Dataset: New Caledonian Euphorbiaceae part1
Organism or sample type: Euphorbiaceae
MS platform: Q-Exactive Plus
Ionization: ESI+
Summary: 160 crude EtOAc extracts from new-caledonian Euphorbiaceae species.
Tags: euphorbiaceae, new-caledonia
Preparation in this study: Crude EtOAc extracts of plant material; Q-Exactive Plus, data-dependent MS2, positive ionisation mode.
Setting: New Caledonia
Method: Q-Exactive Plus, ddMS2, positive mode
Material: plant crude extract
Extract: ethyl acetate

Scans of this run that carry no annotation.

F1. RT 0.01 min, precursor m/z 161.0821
> 161.082[100]
> 120.056[84]
> 93.045[62]
> 68.050[34]
> 121.064[32]
> 96.045[22]
> 95.061[19]
> 134.071[18]
> 119.061[17]
> 64.088[17]
> 54.035[15]
> 79.030[14]
> 64.084[12]
> 92.050[10]
> 108.056[9]
> 67.030[8]
> 69.045[7]
> 107.061[4]
> 111.056[4]
> 136.050[3]
> 94.041[3]
> 57.045[3]

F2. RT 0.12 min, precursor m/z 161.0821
> 161.082[100]
> 120.056[78]
> 93.045[62]
> 68.050[34]
> 121.064[27]
> 96.045[22]
> 95.061[19]
> 134.071[19]
> 119.061[17]
> 54.034[14]
> 79.030[13]
> 69.045[10]
> 108.056[9]
> 92.050[8]
> 67.030[7]
> 111.056[6]
> 107.061[5]
> 66.034[3]
> 136.051[3]
> 146.059[2]
> 94.040[2]
> 94.053[2]

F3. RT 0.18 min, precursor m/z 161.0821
> 161.082[100]
> 120.056[74]
> 93.045[70]
> 68.050[37]
> 121.064[26]
> 95.061[25]
> 96.045[21]
> 119.061[21]
> 134.071[18]
> 54.034[16]
> 65.085[14]
> 79.030[14]
> 92.050[11]
> 69.045[6]
> 108.056[6]
> 66.034[5]
> 67.030[5]
> 111.055[4]
> 136.051[4]
> 144.056[3]
> 107.060[3]
> 134.032[2]

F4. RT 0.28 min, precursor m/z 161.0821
> 161.082[100]
> 120.056[94]
> 93.045[69]
> 68.050[42]
> 121.064[30]
> 95.061[22]
> 119.061[21]
> 96.045[16]
> 134.071[15]
> 54.035[15]
> 79.029[13]
> 92.050[11]
> 111.055[10]
> 69.045[9]
> 66.034[4]
> 80.050[4]
> 67.030[3]
> 136.050[3]
> 108.056[3]
> 107.061[3]
> 110.061[3]
> 105.044[3]

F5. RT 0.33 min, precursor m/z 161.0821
> 161.082[100]
> 120.056[79]
> 93.045[53]
> 68.050[33]
> 121.064[28]
> 96.045[20]
> 95.061[20]
> 119.060[17]
> 79.030[16]
> 134.071[15]
> 111.056[11]
> 54.034[10]
> 69.045[9]
> 67.030[9]
> 92.050[6]
> 108.056[5]
> 136.051[4]
> 107.061[4]
> 148.119[2]
> 146.059[2]
> 118.105[2]

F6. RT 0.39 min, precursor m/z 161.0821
> 161.082[100]
> 120.056[79]
> 93.045[58]
> 68.050[34]
> 121.064[25]
> 96.045[23]
> 95.061[23]
> 119.061[19]
> 134.072[18]
> 79.030[13]
> 54.035[12]
> 92.050[10]
> 67.030[10]
> 111.056[9]
> 69.045[8]
> 107.061[4]
> 108.056[3]
> 80.050[3]
> 94.053[3]
> 110.060[3]
> 94.040[3]
> 105.045[2]

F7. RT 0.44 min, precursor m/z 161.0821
> 161.082[100]
> 120.056[87]
> 93.045[72]
> 68.050[40]
> 121.064[31]
> 119.061[23]
> 96.045[23]
> 95.061[23]
> 134.071[20]
> 111.056[12]
> 79.029[11]
> 92.050[11]
> 54.034[10]
> 69.045[9]
> 108.056[7]
> 67.030[6]
> 107.061[6]
> 94.053[4]
> 105.045[4]
> 94.040[3]
> 78.034[3]
> 66.034[3]

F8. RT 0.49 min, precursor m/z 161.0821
> 161.082[100]
> 120.056[78]
> 93.045[64]
> 68.050[37]
> 96.045[28]
> 121.064[23]
> 95.061[21]
> 134.072[20]
> 119.061[16]
> 79.029[14]
> 54.035[13]
> 92.050[6]
> 69.045[6]
> 107.060[5]
> 108.056[5]
> 111.055[5]
> 67.030[4]
> 66.034[3]
> 105.070[3]
> 87.102[3]

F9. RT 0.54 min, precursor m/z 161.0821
> 161.082[100]
> 120.056[74]
> 93.045[55]
> 68.050[30]
> 121.063[23]
> 96.045[19]
> 95.061[15]
> 119.060[14]
> 134.071[9]
> 79.029[9]
> 54.035[6]
> 94.040[6]
> 107.061[5]
> 108.056[5]
> 92.050[5]
> 136.050[4]
> 111.055[4]

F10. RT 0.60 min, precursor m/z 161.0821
> 161.082[100]
> 120.056[97]
> 93.045[73]
> 68.050[39]
> 96.045[29]
> 121.064[24]
> 95.061[20]
> 119.060[19]
> 134.071[18]
> 79.030[16]
> 54.034[13]
> 92.050[13]
> 111.055[6]
> 69.045[6]
> 67.029[5]
> 107.061[5]
> 108.056[4]
> 66.035[3]
> 121.071[3]
> 109.051[3]
> 94.053[3]
> 115.867[3]

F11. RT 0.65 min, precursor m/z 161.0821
> 161.082[100]
> 120.056[81]
> 93.045[56]
> 68.050[36]
> 121.064[25]
> 64.083[24]
> 119.060[21]
> 96.045[20]
> 134.071[20]
> 95.061[18]
> 54.035[16]
> 79.030[10]
> 67.030[8]
> 64.086[7]
> 111.056[5]
> 92.050[4]
> 69.045[4]
> 108.056[3]
> 136.050[3]
> 66.034[3]
> 105.045[3]
> 80.050[3]

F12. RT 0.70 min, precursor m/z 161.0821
> 120.056[100]
> 161.082[98]
> 93.045[68]
> 68.050[34]
> 121.064[27]
> 119.060[23]
> 96.045[21]
> 95.061[21]
> 134.071[19]
> 79.030[15]
> 54.035[7]
> 111.056[7]
> 69.045[5]
> 92.050[5]
> 57.045[5]
> 108.056[4]
> 67.029[4]
> 136.050[4]
> 133.101[3]
> 66.034[3]

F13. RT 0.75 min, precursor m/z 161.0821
> 161.082[100]
> 120.056[73]
> 93.045[66]
> 68.050[39]
> 121.064[28]
> 96.045[27]
> 134.071[24]
> 119.060[23]
> 95.061[17]
> 79.030[8]
> 64.948[8]
> 94.040[5]
> 92.050[5]
> 111.055[5]
> 108.057[4]
> 54.034[4]
> 64.950[4]
> 69.045[4]
> 148.182[3]
> 57.045[3]
> 152.841[3]

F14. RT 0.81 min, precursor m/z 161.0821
> 161.082[100]
> 120.056[78]
> 93.045[67]
> 68.050[42]
> 121.064[32]
> 96.045[26]
> 134.071[21]
> 95.061[21]
> 119.061[20]
> 54.035[14]
> 79.030[13]
> 92.050[10]
> 111.055[10]
> 67.030[6]
> 107.061[6]
> 69.045[6]
> 108.056[5]
> 94.040[5]
> 66.034[4]
> 78.034[4]
> 94.053[3]
> 80.050[2]

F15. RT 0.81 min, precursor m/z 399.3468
> 81.070[100]
> 93.070[39]
> 71.086[38]
> 57.071[37]
> 167.070[33]
> 105.070[30]
> 95.086[26]
> 119.085[24]
> 101.060[22]
> 385.139[21]
> 85.060[19]

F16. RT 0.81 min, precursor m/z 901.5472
> 545.218[100]
> 573.213[27]
> 499.212[25]
> 529.224[23]
> 517.224[22]
> 546.221[18]
> 605.240[11]
> 555.202[8]
> 518.227[6]
> 563.229[5]
> 535.235[5]
> 574.216[5]
> 527.207[5]
> 500.213[4]
> 473.190[4]
> 501.236[4]
> 530.225[4]
> 69.070[4]
> 562.219[3]
> 471.219[3]
> 83.086[3]
> 577.244[3]

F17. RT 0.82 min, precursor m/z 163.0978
> 54.035[100]
> 163.098[84]
> 81.045[80]
> 122.071[80]
> 136.087[32]
> 95.061[10]
> 113.964[10]
> 121.064[9]
> 140.082[8]
> 123.080[7]
> 146.071[6]
> 121.076[5]
> 82.053[4]
> 80.037[4]
> 97.076[4]
> 98.072[3]
> 72.938[3]
> 120.056[3]
> 68.050[2]
> 107.086[2]
> 131.974[2]
> 135.104[2]

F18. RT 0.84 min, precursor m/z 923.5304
> 551.205[100]
> 595.193[19]
> 552.205[14]
> 645.228[10]
> 627.220[7]
> 569.216[6]
> 585.211[3]
> 601.240[3]
> 525.227[2]

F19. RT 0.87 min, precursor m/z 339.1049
> 339.105[100]
> 150.951[19]
> 134.956[8]
> 185.042[7]
> 224.896[7]
> 61.011[7]
> 62.019[7]
> 230.996[6]
> 225.887[6]
> 152.967[6]
> 206.888[5]
> 204.980[5]
> 240.904[5]
> 331.361[5]
> 185.888[4]
> 249.872[4]
> 96.968[4]

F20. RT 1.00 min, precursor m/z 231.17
> 114.092[100]
> 131.118[19]
> 213.160[12]
> 85.980[9]
> 214.144[6]
> 55.055[5]
> 101.060[5]
> 115.095[4]
> 83.050[3]
> 96.081[2]

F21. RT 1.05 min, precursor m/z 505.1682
> 505.168[100]
> 175.036[88]
> 192.102[34]
> 194.081[19]
> 343.115[19]
> 185.042[18]
> 309.095[8]
> 442.111[6]
> 68.878[4]
> 138.094[4]
> 75.088[4]

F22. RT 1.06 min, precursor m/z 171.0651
> 111.044[100]
> 139.039[36]
> 171.065[19]
> 83.050[6]
> 89.071[4]
> 155.034[4]
> 72.045[3]
> 93.034[3]
> 65.039[3]
> 121.040[2]
> 112.048[2]

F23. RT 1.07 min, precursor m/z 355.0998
> 253.987[100]
> 355.099[44]
> 242.977[43]
> 325.986[27]
> 343.998[25]
> 91.058[24]

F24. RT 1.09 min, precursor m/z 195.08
> 151.050[100]
> 177.066[77]
> 118.925[67]
> 195.076[58]
> 90.948[47]
> 136.935[33]
> 61.011[30]
> 105.917[24]
> 151.959[20]
> 79.022[18]
> 55.935[17]
> 72.938[16]
> 133.949[13]
> 135.928[11]
> 71.930[11]
> 62.019[10]
> 117.917[10]
> 87.907[8]
> 166.995[8]
> 108.959[7]
> 124.936[6]
> 150.055[6]

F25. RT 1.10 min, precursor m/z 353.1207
> 353.121[100]
> 185.042[25]
> 65.089[25]
> 190.060[6]
> 105.885[3]
> 114.986[3]
> 90.092[3]

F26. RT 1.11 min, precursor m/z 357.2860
> 227.175[100]
> 114.091[90]
> 244.202[56]
> 357.286[49]
> 340.259[31]
> 131.118[31]
> 209.165[24]
> 339.275[14]
> 96.081[14]
> 322.248[10]
> 226.192[7]
> 192.101[7]
> 228.178[5]
> 113.108[4]
> 245.204[3]
> 341.262[3]
> 210.148[3]
> 69.070[2]

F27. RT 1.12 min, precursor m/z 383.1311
> 383.131[100]
> 151.039[13]
> 250.129[5]
> 151.076[4]
> 234.990[3]
> 129.070[2]
> 232.005[2]

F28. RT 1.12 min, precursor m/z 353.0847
> 63.885[100]
> 185.042[73]
> 79.022[11]
> 117.046[6]
> 98.035[5]

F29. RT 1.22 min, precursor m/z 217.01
> 157.011[100]
> 61.011[11]
> 55.019[9]
> 171.080[8]
> 187.075[7]
> 158.073[5]
> 139.000[5]
> 199.075[5]
> 159.080[4]
> 64.088[4]
> 157.064[4]
> 101.024[4]
> 128.062[3]
> 158.014[2]

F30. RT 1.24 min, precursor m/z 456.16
> 456.156[100]
> 63.949[35]
> 63.946[11]
> 323.106[4]
> 139.039[3]

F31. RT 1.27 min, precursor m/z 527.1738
> 232.070[100]
> 317.084[89]
> 527.174[85]
> 233.077[22]
> 63.925[20]
> 496.156[14]
> 63.922[11]
> 127.037[11]
> 229.068[10]
> 497.160[8]
> 169.047[7]
> 217.047[4]
> 395.129[4]
> 301.089[4]
> 215.053[3]
> 478.147[3]
> 171.026[3]
> 185.042[3]
> 153.019[3]
> 173.042[2]
> 524.323[2]
> 421.930[2]

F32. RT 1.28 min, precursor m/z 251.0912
> 191.070[100]
> 233.080[40]
> 205.086[25]
> 177.091[24]
> 204.078[22]
> 55.019[16]
> 174.067[15]
> 151.075[14]
> 179.070[13]
> 193.085[12]
> 165.091[10]
> 146.073[9]
> 162.067[8]
> 190.063[8]
> 189.055[8]
> 145.065[7]
> 161.059[7]
> 192.075[7]
> 178.062[7]
> 221.080[6]
> 150.068[3]
> 133.065[3]

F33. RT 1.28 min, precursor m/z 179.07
> 134.956[100]
> 150.951[80]
> 151.075[72]
> 179.070[44]
> 152.967[33]
> 79.022[18]
> 168.961[16]
> 61.011[15]
> 164.047[14]
> 136.052[10]
> 148.052[9]
> 72.938[7]
> 90.948[6]
> 157.011[5]
> 174.985[5]
> 89.940[5]
> 147.044[4]
> 121.065[4]
> 120.941[4]
> 146.036[3]
> 155.955[3]
> 107.950[3]

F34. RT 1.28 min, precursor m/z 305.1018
> 139.039[100]
> 137.060[47]
> 147.044[19]
> 221.081[10]
> 228.928[6]
> 246.938[4]
> 193.086[4]
> 179.070[3]
> 175.076[2]

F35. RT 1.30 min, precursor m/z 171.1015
> 107.086[100]
> 153.091[86]
> 171.101[48]
> 67.055[46]
> 81.070[42]
> 111.044[42]
> 89.071[27]
> 109.101[25]
> 72.045[23]
> 79.055[21]
> 125.096[18]
> 148.977[14]
> 135.080[13]
> 130.967[10]
> 73.029[8]
> 127.039[7]
> 109.029[6]
> 153.018[6]
> 89.940[5]
> 83.050[5]
> 83.086[5]
> 107.951[4]

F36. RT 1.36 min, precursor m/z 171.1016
> 107.086[100]
> 153.091[83]
> 171.101[46]
> 67.055[43]
> 111.044[40]
> 81.070[39]
> 109.101[24]
> 79.055[20]
> 125.096[15]
> 135.080[12]
> 73.029[8]
> 154.094[4]
> 108.089[4]
> 57.034[4]
> 83.050[3]
> 93.070[2]

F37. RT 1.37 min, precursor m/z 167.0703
> 167.070[100]
> 121.029[65]
> 149.060[25]
> 157.011[16]
> 134.920[16]
> 107.086[14]
> 73.029[10]
> 79.022[7]
> 79.055[7]
> 123.044[6]
> 93.070[5]
> 152.930[5]
> 142.967[5]
> 121.065[4]
> 61.011[4]
> 95.049[4]
> 125.060[3]
> 97.065[3]
> 139.000[3]
> 90.948[3]
> 124.052[3]
> 116.910[3]

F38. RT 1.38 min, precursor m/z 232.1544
> 114.092[100]
> 214.144[27]
> 132.102[19]
> 55.055[6]
> 101.060[6]
> 115.095[5]
> 69.070[4]
> 96.081[3]
> 115.075[3]

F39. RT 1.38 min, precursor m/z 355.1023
> 193.050[100]
> 153.018[10]
> 194.052[5]
> 103.039[5]
> 137.059[3]
> 313.688[3]
> 59.050[3]
> 84.045[3]
> 87.086[3]
> 183.877[2]

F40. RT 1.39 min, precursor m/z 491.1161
> 491.117[100]
> 64.961[41]
> 175.035[9]
> 177.053[8]
> 451.955[7]
> 474.825[7]
> 176.045[6]
> 196.080[6]
> 129.158[5]

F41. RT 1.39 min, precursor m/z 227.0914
> 181.049[100]
> 73.029[42]
> 140.047[41]
> 155.070[34]
> 209.081[15]
> 123.044[9]
> 182.053[6]
> 100.112[4]
> 55.019[4]
> 179.070[3]
> 95.050[2]

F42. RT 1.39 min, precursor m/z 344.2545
> 114.092[100]
> 227.175[35]
> 131.118[18]
> 326.244[16]
> 228.159[13]
> 244.202[13]
> 327.227[11]
> 96.081[5]
> 89.060[4]
> 214.143[3]
> 226.192[3]
> 113.108[2]
> 69.070[2]

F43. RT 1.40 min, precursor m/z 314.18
> 58.066[100]
> 107.049[35]
> 153.018[30]
> 269.117[21]
> 175.075[10]
> 237.091[7]
> 271.132[7]
> 137.060[5]
> 209.097[4]
> 121.065[4]
> 145.065[4]
> 81.034[3]
> 239.107[3]
> 109.029[3]
> 151.075[2]
> 143.049[2]
> 299.115[2]
> 270.121[2]

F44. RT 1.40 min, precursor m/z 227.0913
> 181.049[100]
> 73.029[46]
> 140.047[44]
> 155.070[32]
> 182.053[21]
> 209.081[12]
> 123.044[10]
> 141.050[7]
> 156.074[6]
> 55.019[5]
> 210.084[4]
> 100.112[3]
> 74.032[3]
> 179.070[3]
> 171.065[3]
> 95.050[2]

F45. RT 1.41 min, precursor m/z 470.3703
> 114.092[100]
> 227.175[89]
> 357.286[56]
> 470.370[53]
> 244.202[50]
> 340.259[48]
> 209.165[46]
> 322.249[39]
> 453.344[29]
> 452.359[23]
> 96.081[22]
> 131.118[21]
> 226.191[20]
> 339.275[15]
> 228.159[13]
> 113.108[8]
> 228.179[7]
> 358.291[6]
> 435.331[6]
> 341.266[5]
> 323.253[4]
> 210.149[4]

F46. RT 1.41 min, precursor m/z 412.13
> 412.129[100]
> 249.073[4]
> 281.010[3]
> 73.071[3]
> 386.680[3]
> 51.030[3]
> 128.894[3]

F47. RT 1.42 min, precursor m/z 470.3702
> 114.092[100]
> 227.175[72]
> 209.165[39]
> 357.286[39]
> 244.202[38]
> 470.370[31]
> 340.258[31]
> 322.249[26]
> 96.081[22]
> 131.118[19]
> 358.289[18]
> 226.191[18]
> 453.347[17]
> 228.179[16]
> 341.264[15]
> 452.359[12]
> 339.275[12]
> 115.095[11]
> 245.207[10]
> 228.159[9]
> 323.254[9]
> 454.345[8]

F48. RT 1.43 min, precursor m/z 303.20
> 158.118[100]
> 303.199[22]
> 159.121[15]
> 124.112[2]

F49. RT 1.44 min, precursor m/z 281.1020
> 81.034[100]
> 221.081[61]
> 204.078[37]
> 191.070[32]
> 220.073[25]
> 263.091[24]
> 234.089[23]
> 235.096[22]
> 219.065[18]
> 192.078[17]
> 206.057[15]
> 55.019[14]
> 178.063[13]
> 181.086[13]
> 205.050[13]
> 176.083[12]
> 248.068[11]
> 209.081[11]
> 195.101[10]
> 250.083[9]
> 223.096[9]
> 197.081[8]

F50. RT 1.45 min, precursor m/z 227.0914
> 167.070[100]
> 178.062[88]
> 181.049[38]
> 209.080[35]
> 181.085[27]
> 139.075[26]
> 166.062[26]
> 155.070[21]
> 140.047[17]
> 195.065[16]
> 73.029[14]
> 152.046[11]
> 183.065[10]
> 163.039[10]
> 109.065[10]
> 137.059[10]
> 135.044[8]
> 227.091[8]
> 196.073[7]
> 168.073[6]
> 179.067[5]
> 153.054[5]

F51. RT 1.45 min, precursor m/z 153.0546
> 125.060[100]
> 153.054[38]
> 110.036[35]
> 139.039[16]
> 95.013[5]
> 111.045[4]
> 126.063[3]
> 82.042[2]
> 67.055[2]
> 79.018[2]
> 107.013[2]

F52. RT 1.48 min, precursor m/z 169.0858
> 109.029[100]
> 127.039[95]
> 169.086[81]
> 151.075[56]
> 123.081[43]
> 95.086[31]
> 81.070[16]
> 83.050[16]
> 107.049[15]
> 141.055[13]
> 105.070[13]
> 68.998[11]
> 133.065[8]
> 79.055[7]
> 81.034[7]
> 155.034[6]
> 55.018[5]
> 109.065[5]
> 95.049[5]
> 83.086[4]
> 67.055[4]
> 152.079[3]

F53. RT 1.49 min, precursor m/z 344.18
> 193.105[100]
> 192.102[80]
> 194.107[14]

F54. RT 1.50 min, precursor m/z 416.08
> 282.018[100]
> 258.018[89]
> 259.026[57]
> 241.015[54]
> 283.026[49]
> 239.972[32]
> 308.034[26]
> 221.997[25]
> 272.033[25]
> 319.026[20]
> 307.026[14]
> 215.971[14]
> 295.025[13]
> 286.016[12]
> 169.966[12]
> 324.029[11]
> 320.034[10]
> 325.037[10]
> 223.976[10]
> 279.030[10]
> 297.042[10]
> 242.022[9]

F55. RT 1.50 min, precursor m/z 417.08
> 259.026[100]
> 241.016[99]
> 283.026[93]
> 282.018[61]
> 258.018[53]
> 319.026[44]
> 63.995[29]
> 239.972[20]
> 307.025[20]
> 308.033[19]
> 325.035[18]
> 295.026[17]
> 221.997[16]
> 297.041[16]
> 272.034[15]
> 309.041[14]
> 273.039[12]
> 255.032[11]
> 242.021[11]
> 385.058[10]
> 301.036[10]
> 215.972[9]

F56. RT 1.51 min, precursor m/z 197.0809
> 151.039[100]
> 73.029[27]
> 179.070[25]
> 125.060[16]
> 151.075[6]
> 152.042[5]
> 197.081[4]
> 118.925[3]
> 90.948[3]
> 149.060[3]
> 55.019[2]
> 61.011[2]

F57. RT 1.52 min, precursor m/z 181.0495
> 153.055[100]
> 121.029[48]
> 181.049[43]
> 149.023[25]
> 93.034[18]
> 65.039[9]
> 167.034[7]
> 97.065[6]
> 79.055[6]
> 139.039[4]
> 125.060[4]
> 154.058[4]
> 111.044[4]
> 94.042[3]
> 84.960[3]
> 81.070[3]
> 67.055[2]

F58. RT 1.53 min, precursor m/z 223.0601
> 149.023[100]
> 62.019[20]
> 121.029[20]
> 177.055[14]
> 163.039[14]
> 223.060[13]
> 191.034[11]
> 181.049[10]
> 111.044[8]
> 153.055[8]
> 135.044[6]
> 150.027[5]
> 167.034[5]
> 107.049[5]
> 79.055[3]
> 71.930[3]
> 208.037[3]
> 81.070[2]
> 205.050[2]
> 55.935[2]
> 90.948[2]
> 190.026[2]

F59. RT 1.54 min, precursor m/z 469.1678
> 232.070[100]
> 469.168[49]
> 185.042[19]
> 113.021[18]
> 259.078[17]
> 438.149[16]
> 439.155[11]
> 201.036[10]
> 275.089[9]
> 233.075[9]
> 63.944[9]
> 95.011[9]
> 112.014[8]
> 63.940[7]
> 126.029[5]
> 202.045[5]
> 203.053[5]
> 96.018[4]
> 157.047[2]

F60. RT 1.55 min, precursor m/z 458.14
> 295.079[100]
> 296.082[22]
> 263.052[14]
> 64.068[4]
> 279.084[4]
> 64.064[4]
> 277.068[3]
> 264.056[3]
> 203.053[2]

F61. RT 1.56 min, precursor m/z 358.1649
> 58.066[100]
> 358.165[35]
> 190.086[24]
> 137.060[18]
> 192.102[16]
> 277.086[12]
> 191.094[12]
> 208.097[11]
> 114.092[11]
> 151.075[8]
> 340.152[8]
> 221.104[8]
> 189.054[7]
> 253.086[7]
> 206.081[7]
> 177.055[6]
> 287.127[5]
> 285.111[5]
> 163.075[5]
> 149.060[5]
> 313.106[5]
> 227.175[4]

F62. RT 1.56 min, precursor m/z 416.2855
> 89.060[100]
> 133.086[29]
> 258.018[15]
> 259.027[11]
> 282.018[6]
> 241.017[4]
> 283.025[4]
> 272.034[3]
> 78.967[3]
> 54.977[3]
> 239.972[3]
> 87.045[3]
> 50.012[2]
> 99.965[2]

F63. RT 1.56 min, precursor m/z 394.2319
> 394.231[100]
> 266.184[30]
> 267.188[2]
> 377.205[1]
> 65.958[1]
> 376.221[1]
